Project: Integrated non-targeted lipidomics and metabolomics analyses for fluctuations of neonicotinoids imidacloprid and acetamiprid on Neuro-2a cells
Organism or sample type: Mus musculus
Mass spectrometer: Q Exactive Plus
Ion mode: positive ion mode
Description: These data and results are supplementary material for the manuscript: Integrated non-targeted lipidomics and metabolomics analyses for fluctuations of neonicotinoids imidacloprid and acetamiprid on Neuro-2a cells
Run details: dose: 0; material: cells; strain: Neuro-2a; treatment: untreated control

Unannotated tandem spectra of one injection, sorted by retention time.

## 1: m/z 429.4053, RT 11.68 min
80.9485 | 62; 81.0703 | 29; 83.0861 | 35; 90.9772 | 792; 91.0578 | 81; 95.0859 | 44; 96.9222 | 49; 97.1017 | 47; 98.9195 | 46; 107.9671 | 37; 109.1015 | 31; 111.1171 | 35; 123.1170 | 25; 135.1170 | 28; 158.9641 | 1000; 163.1478 | 25; 167.0555 | 55; 169.1199 | 24; 189.0156 | 47; 226.9514 | 263; 301.1408 | 45; 303.3046 | 38; 317.1360 | 51; 321.3155 | 53; 338.3420 | 112; 359.0290 | 82; 371.1623 | 24; 383.2883 | 32

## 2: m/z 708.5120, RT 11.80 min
55.0297 | 65; 73.0291 | 45; 184.0734 | 319; 185.0770 | 58; 439.2032 | 169; 440.2065 | 48; 495.2660 | 1000; 496.2692 | 350; 497.2714 | 27; 551.3287 | 479; 552.3320 | 183; 607.3909 | 105; 608.3949 | 36

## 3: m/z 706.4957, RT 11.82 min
55.0301 | 46; 86.0971 | 49; 184.0735 | 1000; 185.0771 | 41; 439.2035 | 154; 440.2068 | 27; 495.2661 | 876; 496.2695 | 193; 551.3289 | 367; 552.3314 | 95; 607.3912 | 63; 608.3947 | 22

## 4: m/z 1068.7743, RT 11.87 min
360.3236 | 1000; 361.3269 | 143; 406.3292 | 929; 407.3324 | 155; 685.4356 | 266; 686.4391 | 85

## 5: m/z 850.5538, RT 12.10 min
86.0969 | 246; 95.0859 | 31; 146.9816 | 1000; 164.9926 | 21; 184.0731 | 25; 188.0081 | 50; 226.9506 | 22; 467.2538 | 28; 577.5185 | 203; 578.5216 | 66; 599.5006 | 338; 600.5039 | 111; 723.4949 | 45

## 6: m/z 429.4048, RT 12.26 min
69.0705 | 23; 71.9827 | 23; 80.9485 | 48; 81.0704 | 23; 83.0860 | 35; 90.9771 | 914; 91.0578 | 48; 95.0861 | 36; 96.9221 | 35; 97.1016 | 46; 98.9195 | 31; 107.9671 | 39; 109.1013 | 38; 111.1172 | 30; 121.1014 | 21; 135.1167 | 26; 149.1323 | 25; 158.9640 | 1000; 167.0551 | 33; 169.1199 | 21; 189.0156 | 43; 226.9513 | 280; 301.1412 | 31; 303.3041 | 59; 317.1357 | 28; 321.3149 | 59; 338.3415 | 121; 359.0261 | 51

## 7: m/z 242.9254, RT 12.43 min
90.9772 | 345; 95.0609 | 21; 106.9510 | 1000; 107.9671 | 907; 124.0871 | 22; 134.0714 | 24; 136.0866 | 25; 148.0866 | 24; 149.0825 | 24; 158.0713 | 20; 160.0865 | 32; 161.0819 | 44; 162.1025 | 24; 175.0978 | 45; 184.8888 | 32; 184.9798 | 24; 200.0924 | 32; 201.1141 | 55; 202.1087 | 90; 203.1174 | 27; 216.1227 | 29; 226.1090 | 24

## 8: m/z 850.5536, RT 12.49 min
86.0970 | 244; 95.0860 | 25; 112.8960 | 36; 122.9247 | 44; 139.9146 | 24; 146.9817 | 1000; 162.9556 | 29; 164.9927 | 26; 184.0734 | 27; 188.0083 | 55; 216.9227 | 20; 226.9510 | 34; 232.8967 | 44; 242.9256 | 43; 258.8999 | 26; 467.2525 | 28; 577.5194 | 181; 578.5230 | 60; 599.5009 | 332; 600.5040 | 104; 723.4935 | 37

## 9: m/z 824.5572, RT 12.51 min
71.0737 | 42; 83.0861 | 32; 86.0970 | 614; 95.0861 | 45; 96.9223 | 66; 97.1016 | 32; 106.9510 | 36; 109.1014 | 30; 112.8960 | 157; 114.8935 | 45; 122.9247 | 80; 123.9407 | 29; 139.9148 | 61; 146.9818 | 376; 156.0418 | 28; 162.9558 | 1000; 174.9377 | 34; 184.0737 | 143; 216.9231 | 44; 226.9509 | 43; 232.8967 | 122; 242.9257 | 58; 248.8706 | 93; 258.8997 | 31; 264.8442 | 32; 551.5028 | 43; 573.4852 | 74; 603.5334 | 36

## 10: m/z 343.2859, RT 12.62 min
57.0707 | 43; 71.0862 | 31; 82.0657 | 32; 85.1017 | 21; 86.0970 | 126; 95.0860 | 32; 124.9999 | 58; 184.0734 | 1000; 185.0768 | 53; 209.8754 | 26; 239.8866 | 52; 240.2321 | 31; 253.0743 | 33; 256.2633 | 34; 262.2528 | 24; 264.2685 | 527; 265.2719 | 108; 269.8973 | 59; 271.0853 | 24; 292.9125 | 24; 295.8917 | 25; 297.0645 | 65; 297.8921 | 153; 320.9082 | 32

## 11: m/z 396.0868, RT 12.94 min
57.0708 | 99; 68.9274 | 78; 105.0342 | 66; 149.0234 | 360; 159.9696 | 119; 199.9769 | 84; 201.0343 | 63; 211.0183 | 89; 211.9768 | 77; 221.9609 | 468; 229.0281 | 216; 239.9715 | 1000; 240.9743 | 93; 253.9873 | 89; 255.0085 | 429; 257.9831 | 73; 262.9874 | 275; 264.9926 | 84; 266.9591 | 189; 267.0811 | 68; 278.0237 | 92; 283.0032 | 261; 285.0908 | 131; 296.0347 | 62; 298.8731 | 87; 311.0707 | 60; 314.8680 | 87; 344.8560 | 69

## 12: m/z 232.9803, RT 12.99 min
72.0816 | 33; 98.1073 | 42; 121.1017 | 34; 135.1171 | 31; 165.0160 | 32; 167.9518 | 32; 174.1278 | 166; 181.0109 | 52; 184.9565 | 35; 194.9408 | 330; 204.9151 | 32; 208.9001 | 47; 208.9551 | 789; 209.0058 | 469; 209.9465 | 54; 209.9661 | 76; 210.0071 | 44; 210.9431 | 102; 212.9512 | 1000; 213.9517 | 71; 217.9567 | 91; 222.9708 | 30; 226.8931 | 54; 226.9657 | 805; 228.9541 | 118; 229.0288 | 42

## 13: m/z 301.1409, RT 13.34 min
68.9516 | 39; 131.9743 | 36; 149.9401 | 46; 159.9693 | 51; 197.8910 | 186; 206.8873 | 96; 208.8837 | 100; 209.8897 | 48; 215.9015 | 458; 219.9482 | 47; 220.8833 | 37; 224.8980 | 437; 225.8864 | 52; 226.8941 | 74; 235.8704 | 103; 236.8782 | 71; 238.9164 | 83; 241.8817 | 94; 248.8792 | 87; 251.8859 | 99; 253.8806 | 1000; 254.8863 | 150; 255.8811 | 66; 267.8966 | 178; 276.8979 | 399; 278.8213 | 89; 278.8713 | 43; 301.1409 | 167

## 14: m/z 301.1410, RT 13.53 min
149.9400 | 88; 159.9691 | 65; 197.8910 | 170; 206.8874 | 131; 208.8839 | 116; 209.8902 | 57; 215.9014 | 455; 219.9485 | 61; 224.8983 | 521; 225.8860 | 57; 226.8938 | 91; 235.8704 | 168; 236.8784 | 78; 238.9151 | 74; 241.8830 | 93; 248.8782 | 100; 251.8853 | 183; 253.8808 | 1000; 254.8849 | 148; 255.8825 | 57; 267.8967 | 220; 268.8973 | 46; 276.8983 | 468; 278.8208 | 105; 278.8713 | 56; 278.8999 | 46; 290.9141 | 49; 301.1400 | 247

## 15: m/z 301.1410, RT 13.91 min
68.9472 | 142; 113.9639 | 52; 131.9742 | 102; 149.9403 | 137; 159.9690 | 182; 197.8907 | 191; 206.8878 | 196; 208.8829 | 129; 209.8905 | 116; 215.9014 | 471; 219.9492 | 173; 220.8842 | 92; 224.8773 | 54; 224.8983 | 779; 225.8858 | 113; 226.8927 | 171; 235.8709 | 225; 238.9154 | 91; 241.8840 | 104; 248.8793 | 101; 251.8857 | 236; 253.8806 | 1000; 254.8859 | 208; 267.8961 | 284; 276.8502 | 80; 276.8986 | 622; 278.8223 | 199; 301.1417 | 467

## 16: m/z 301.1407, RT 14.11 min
98.1040 | 86; 131.9743 | 118; 149.9404 | 138; 159.9695 | 127; 196.9328 | 97; 197.8907 | 193; 206.8873 | 195; 208.8836 | 149; 209.8905 | 152; 215.9013 | 346; 219.9485 | 153; 224.8983 | 726; 225.8848 | 59; 226.8940 | 111; 235.8708 | 226; 236.8761 | 88; 241.8844 | 99; 248.8797 | 89; 249.8860 | 104; 251.8859 | 150; 253.8807 | 1000; 254.8844 | 128; 267.8960 | 229; 276.8518 | 64; 276.8986 | 699; 278.8206 | 176; 278.8991 | 95; 301.1399 | 559

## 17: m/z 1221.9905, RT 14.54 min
98.1044 | 44; 314.0362 | 28; 407.0958 | 23; 719.8217 | 28; 977.9451 | 43; 1089.9695 | 104; 1221.9913 | 1000

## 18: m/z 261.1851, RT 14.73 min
57.0708 | 123; 84.9603 | 90; 149.0234 | 151; 205.1225 | 151; 208.8835 | 152; 213.8887 | 86; 218.8678 | 59; 224.8786 | 77; 226.8936 | 147; 231.8996 | 649; 232.9002 | 134; 233.8975 | 99; 236.8785 | 534; 237.8801 | 104; 237.9083 | 127; 237.9358 | 53; 238.8779 | 49; 241.8848 | 304; 243.8827 | 102; 245.9152 | 58; 249.9105 | 146; 250.8944 | 53; 251.8604 | 173; 254.8882 | 98; 254.9155 | 59; 255.9174 | 49; 256.8862 | 52; 261.1850 | 1000

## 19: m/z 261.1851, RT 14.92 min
57.0708 | 131; 84.9603 | 75; 116.0532 | 49; 131.9748 | 61; 149.0235 | 141; 163.1115 | 53; 205.1222 | 137; 208.8833 | 107; 213.8885 | 83; 224.8789 | 71; 226.8936 | 149; 231.8996 | 617; 232.9007 | 106; 233.8990 | 64; 236.8781 | 396; 237.8823 | 98; 237.9079 | 99; 237.9349 | 43; 241.8853 | 338; 243.8541 | 36; 243.8822 | 119; 245.9153 | 60; 249.9101 | 124; 251.8603 | 141; 254.8890 | 83; 254.9160 | 42; 256.8860 | 57; 261.1851 | 1000
